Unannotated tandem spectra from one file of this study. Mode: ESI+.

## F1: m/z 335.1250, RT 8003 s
BEGIN PEAKS
335.1254 (100)
137.0212 (59)
64.9774 (52)
271.0646 (37)
302.9090 (29)
256.8616 (29)
303.8528 (25)
259.0255 (17)
244.0892 (17)
303.1388 (16)
175.1453 (10)
176.1455 (7)
88.9781 (6)
228.7971 (5)
271.1159 (3)
65.0076 (2)
END PEAKS

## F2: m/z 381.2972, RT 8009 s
BEGIN PEAKS
95.0826 (100)
381.2939 (98)
43.0536 (83)
323.0146 (80)
91.0531 (48)
243.0786 (40)
361.1968 (34)
335.2860 (26)
269.0962 (22)
230.8874 (21)
199.1474 (20)
146.9045 (12)
95.1104 (9)
163.0327 (4)
244.9022 (4)
90.9724 (3)
141.0538 (3)
END PEAKS

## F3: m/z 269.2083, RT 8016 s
BEGIN PEAKS
69.0699 (100)
64.9785 (59)
55.0532 (44)
73.0373 (30)
43.0190 (21)
222.0264 (18)
226.2465 (17)
90.9762 (17)
71.0874 (14)
163.8823 (6)
223.0893 (4)
165.1937 (3)
END PEAKS

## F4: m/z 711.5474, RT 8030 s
BEGIN PEAKS
711.5491 (100)
343.2139 (14)
74.0982 (3)
508.8660 (3)
429.7744 (3)
568.1097 (2)
380.0984 (2)
679.1712 (1)
74.9628 (1)
666.0218 (1)
END PEAKS

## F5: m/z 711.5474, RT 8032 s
BEGIN PEAKS
711.5538 (100)
58.0666 (12)
137.0574 (7)
313.2355 (7)
157.0811 (7)
236.9019 (4)
675.5231 (4)
352.9014 (3)
455.3120 (3)
449.1953 (3)
576.8097 (3)
576.8652 (2)
298.7448 (2)
271.0484 (1)
158.9613 (1)
343.2278 (1)
455.2000 (1)
709.8248 (1)
END PEAKS

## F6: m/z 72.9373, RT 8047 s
BEGIN PEAKS
72.9368 (100)
55.9351 (88)
41.0388 (31)
45.0333 (17)
56.9636 (7)
45.0525 (5)
43.0182 (4)
44.0123 (4)
44.0505 (3)
END PEAKS

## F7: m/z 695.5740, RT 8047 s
BEGIN PEAKS
695.5729 (100)
327.2283 (12)
149.1349 (1)
END PEAKS

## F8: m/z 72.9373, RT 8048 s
BEGIN PEAKS
44.0503 (100)
45.0343 (71)
55.9341 (44)
72.9367 (34)
45.0530 (20)
43.0544 (16)
43.0172 (13)
42.0346 (12)
44.0144 (12)
42.6461 (7)
43.0289 (7)
46.0660 (5)
41.0378 (4)
56.9346 (4)
44.0804 (2)
END PEAKS

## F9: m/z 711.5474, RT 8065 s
BEGIN PEAKS
711.5501 (100)
343.2210 (14)
664.8069 (9)
652.8253 (4)
409.2221 (4)
490.8714 (3)
679.3099 (3)
506.8628 (2)
439.8835 (2)
529.9731 (2)
427.1257 (1)
664.9182 (1)
END PEAKS

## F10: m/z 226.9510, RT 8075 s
BEGIN PEAKS
90.9765 (100)
173.0940 (8)
167.0185 (6)
137.0044 (5)
97.0656 (3)
197.0264 (3)
167.2021 (2)
157.0976 (2)
END PEAKS

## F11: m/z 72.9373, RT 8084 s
BEGIN PEAKS
72.9370 (100)
55.9347 (47)
45.0338 (31)
44.0499 (27)
56.0493 (18)
41.0389 (17)
42.0341 (8)
44.3387 (3)
58.0394 (2)
55.9571 (2)
END PEAKS

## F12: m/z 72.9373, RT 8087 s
BEGIN PEAKS
72.9372 (100)
55.9348 (46)
45.0335 (32)
45.0534 (28)
44.0496 (16)
41.0383 (15)
43.0358 (12)
56.0486 (9)
43.0177 (5)
45.1970 (1)
END PEAKS

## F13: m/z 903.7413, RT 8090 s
BEGIN PEAKS
903.7404 (100)
46.0654 (23)
226.9556 (3)
809.0692 (2)
477.5675 (1)
47.0619 (1)
603.5231 (1)
109.0995 (1)
476.9270 (1)
73.0816 (1)
604.5228 (1)
621.4730 (1)
900.6802 (1)
527.4747 (1)
END PEAKS

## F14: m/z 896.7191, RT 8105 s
BEGIN PEAKS
896.7180 (100)
624.8676 (2)
624.7957 (1)
652.5585 (1)
692.8401 (1)
END PEAKS

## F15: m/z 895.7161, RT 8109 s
BEGIN PEAKS
895.7159 (100)
493.6971 (1)
575.4940 (1)
420.8807 (1)
760.8401 (1)
556.8611 (1)
226.2441 (1)
751.9461 (1)
893.8552 (1)
226.9470 (1)
END PEAKS

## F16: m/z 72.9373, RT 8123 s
BEGIN PEAKS
72.9366 (100)
55.9345 (97)
44.0500 (71)
45.0340 (40)
45.0160 (31)
44.9967 (16)
57.0573 (11)
43.0187 (4)
56.0145 (3)
56.6173 (3)
44.0703 (3)
END PEAKS

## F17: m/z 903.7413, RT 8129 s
BEGIN PEAKS
903.7399 (100)
46.0655 (36)
809.2945 (3)
901.1433 (1)
632.1296 (1)
377.2274 (1)
97.0991 (1)
879.8160 (1)
499.1503 (1)
130.1604 (1)
363.2447 (1)
END PEAKS

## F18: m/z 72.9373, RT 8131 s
BEGIN PEAKS
72.9363 (100)
55.9343 (70)
45.0331 (61)
43.0180 (39)
46.0660 (17)
44.0479 (13)
58.0639 (5)
46.0848 (2)
45.8116 (2)
58.0551 (2)
END PEAKS

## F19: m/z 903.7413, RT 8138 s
BEGIN PEAKS
903.7380 (100)
46.0657 (74)
47.0689 (7)
74.0943 (2)
END PEAKS

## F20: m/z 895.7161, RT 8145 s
BEGIN PEAKS
895.7147 (100)
539.4437 (2)
828.6497 (2)
95.0825 (2)
299.2197 (1)
226.9496 (1)
624.8742 (1)
891.2043 (1)
END PEAKS

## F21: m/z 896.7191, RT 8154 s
BEGIN PEAKS
896.7173 (100)
692.8524 (4)
469.3649 (3)
640.5134 (3)
420.8762 (2)
351.1157 (2)
632.0829 (2)
828.5601 (2)
651.5991 (1)
557.8606 (1)
881.6517 (1)
625.1125 (1)
760.8251 (1)
624.8461 (1)
226.9545 (1)
879.4517 (1)
END PEAKS

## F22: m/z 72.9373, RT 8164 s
BEGIN PEAKS
72.9370 (100)
55.9349 (47)
45.0339 (25)
43.0388 (13)
43.0174 (12)
58.0407 (9)
43.0006 (8)
44.0493 (3)
41.0377 (2)
45.0569 (1)
END PEAKS

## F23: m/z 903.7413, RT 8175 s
BEGIN PEAKS
903.7405 (100)
46.0651 (27)
330.9021 (3)
649.5154 (3)
226.9474 (3)
200.9526 (2)
621.4742 (2)
637.8980 (2)
835.5842 (2)
872.0891 (1)
662.3038 (1)
828.5716 (1)
763.2129 (1)
873.6082 (1)
835.6549 (1)
623.5114 (1)
599.4947 (1)
871.4387 (1)
898.8220 (1)
627.5336 (1)
684.8113 (1)
END PEAKS

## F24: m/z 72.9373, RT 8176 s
BEGIN PEAKS
55.9344 (100)
72.9369 (93)
45.0340 (53)
42.0339 (19)
56.0492 (16)
45.0471 (12)
44.0496 (7)
55.0174 (6)
END PEAKS

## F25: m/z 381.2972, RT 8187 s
BEGIN PEAKS
381.2979 (100)
364.2422 (58)
239.0990 (28)
73.0399 (24)
201.8624 (20)
223.0967 (14)
279.1323 (14)
133.0836 (12)
91.1191 (11)
317.0173 (9)
96.9346 (7)
336.8023 (5)
364.3116 (3)
END PEAKS

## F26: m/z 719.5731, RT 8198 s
BEGIN PEAKS
719.5748 (100)
351.2281 (16)
310.9278 (4)
301.1922 (3)
379.0371 (3)
95.0853 (2)
83.0612 (2)
336.9243 (2)
683.3928 (1)
158.9621 (1)
226.9446 (1)
378.9283 (1)
446.9900 (1)
104.9844 (1)
447.9521 (1)
282.0531 (1)
690.8308 (1)
380.3775 (1)
643.8542 (1)
685.5493 (1)
352.2354 (1)
END PEAKS

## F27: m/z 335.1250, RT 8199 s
BEGIN PEAKS
335.1248 (100)
92.0576 (36)
81.0318 (29)
279.0576 (28)
180.0566 (19)
64.9775 (13)
45.0340 (12)
91.0528 (10)
125.0607 (8)
201.8053 (6)
288.0829 (5)
89.0565 (2)
198.9296 (2)
81.0687 (2)
279.1280 (1)
END PEAKS

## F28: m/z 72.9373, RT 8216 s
BEGIN PEAKS
72.9370 (100)
45.0337 (50)
55.9339 (46)
41.0389 (43)
44.0500 (33)
45.0533 (33)
42.0340 (21)
57.0575 (17)
43.0180 (14)
43.0404 (8)
55.9573 (1)
END PEAKS

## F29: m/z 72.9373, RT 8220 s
BEGIN PEAKS
55.9345 (100)
72.9374 (76)
45.0339 (45)
44.0503 (38)
57.0576 (13)
41.0382 (8)
43.0359 (7)
55.9626 (3)
56.6436 (2)
END PEAKS

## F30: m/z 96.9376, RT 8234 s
BEGIN PEAKS
82.0412 (100)
77.0370 (52)
54.9867 (24)
95.0615 (22)
42.0351 (20)
END PEAKS

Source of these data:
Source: Homo sapiens
Instrument: 6545 Q-TOF LC/MS
Study: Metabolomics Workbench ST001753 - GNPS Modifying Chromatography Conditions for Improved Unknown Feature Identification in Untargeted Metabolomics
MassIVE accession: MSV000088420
